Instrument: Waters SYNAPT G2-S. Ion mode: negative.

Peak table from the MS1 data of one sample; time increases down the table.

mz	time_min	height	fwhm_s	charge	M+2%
358.839	4.64	4.1e2	10	-	-
374.803	4.64	4.0e2	4	-	-
456.807	4.64	4.0e2	7	-	-
389.768	4.64	3.0e2	24	-	-
691.180	4.64	2.8e2	11	-	-
450.787	4.64	2.1e2	26	-	-
515.083	4.66	1.6e3	13	1	13
254.139	4.66	1.1e3	4	1	-
336.002	4.66	6.1e2	12	-	-
152.917	4.66	5.5e2	12	-	-
461.201	4.66	5.3e2	4	-	-
695.170	4.66	4.4e2	16	-	-
265.121	4.66	2.5e2	7	-	-
285.170	4.68	5.4e2	4	-	-
337.023	4.68	4.9e2	20	-	-
286.167	4.68	2.6e2	6	-	-
300.860	4.68	2.1e2	22	-	-
267.160	4.70	3.1e3	5	-	-
419.096	4.70	1.0e3	5	-	-
219.139	4.70	8.5e2	5	-	-
278.879	4.70	7.2e2	92	-	-
331.116	4.70	5.4e2	5	-	-
399.164	4.70	2.0e2	8	-	-
263.128	4.71	2.8e3	5	1	-
514.230	4.71	1.0e3	9	1	-
563.173	4.71	8.8e2	4	-	-
283.263	4.71	2.3e2	8	-	-
368.788	4.71	2.1e2	11	-	-
255.065	4.73	1.8e3	22	-	-
282.134	4.73	1.2e3	7	-	-
243.102	4.73	8.9e2	4	-	-
337.013	4.73	6.1e2	23	-	-
381.060	4.73	6.0e2	4	-	-
329.099	4.73	4.6e2	5	-	-
333.614	4.73	4.6e2	3	-	-
184.097	4.73	4.3e2	10	-	-
612.195	4.73	3.8e2	9	-	-
217.123	4.73	3.3e2	4	-	-
252.043	4.73	3.2e2	10	-	-
333.192	4.73	2.2e2	15	-	-
137.097	4.73	2.1e2	4	-	-
361.148	4.75	1.9e3	5	-	-
387.201	4.75	1.2e3	5	-	-
291.002	4.75	4.2e2	10	-	-
238.107	4.75	3.6e2	5	-	-
201.112	4.75	3.5e2	6	-	-
135.045	4.75	2.8e2	14	-	-
247.058	4.75	2.8e2	6	-	-
333.656	4.75	2.3e2	23	-	-
146.962	4.75	2.2e2	11	-	-
269.139	4.75	2.1e2	12	-	-
363.164	4.76	7.1e2	6	-	-
389.144	4.76	5.5e2	7	-	-
475.084	4.76	5.0e2	7	-	-
400.991	4.76	3.7e2	19	-	-
527.042	4.76	2.9e2	6	-	-
273.006	4.76	2.3e2	13	-	-
375.164	4.76	2.3e2	9	-	-
454.969	4.76	2.1e2	9	-	-
259.839	4.76	2.0e2	20	-	-
333.712	4.76	2.0e2	7	-	-
198.112	4.79	9.8e2	5	1	-
265.143	4.79	4.4e2	6	-	-
196.052	4.79	4.2e2	12	-	-
385.184	4.81	7.8e2	9	-	-
208.053	4.81	4.2e2	28	-	-
333.619	4.81	3.2e2	20	-	-
337.005	4.81	2.9e2	9	-	-
454.963	4.81	2.6e2	21	-	-
405.172	4.81	2.2e2	5	-	-
361.184	4.83	5.9e2	8	-	-
256.067	4.83	3.6e2	18	-	-
333.589	4.83	2.9e2	17	-	-
377.195	4.84	1.6e3	5	-	-
347.169	4.84	1.4e3	5	-	-
135.009	4.84	2.8e2	13	-	-
333.556	4.84	2.8e2	9	-	-
488.155	4.86	3.3e3	5	1	-
586.122	4.86	1.3e3	5	1	-
225.055	4.86	1.1e3	20	-	-
359.115	4.86	1.1e3	4	1	-
337.017	4.86	7.7e2	10	1	-
291.090	4.86	4.0e2	12	-	-
186.113	4.88	1.7e3	5	1	-
215.002	4.88	7.4e2	42	-	-
321.155	4.88	4.6e2	8	-	-
333.719	4.88	3.4e2	7	-	-
271.155	4.88	3.0e2	10	-	-
284.149	4.88	2.9e2	8	-	-
347.207	4.88	2.2e2	4	-	-
234.972	4.88	2.1e2	14	-	-
264.072	4.90	3.0e3	4	1	16
433.205	4.90	6.5e2	5	-	-
729.175	4.90	4.6e2	4	-	-
462.963	4.90	4.3e2	20	-	-
333.727	4.90	3.9e2	9	-	-
411.164	4.90	3.7e2	8	-	-
409.160	4.90	3.0e2	4	-	-
197.060	4.90	2.9e2	25	-	-
158.082	4.90	2.4e2	11	-	-
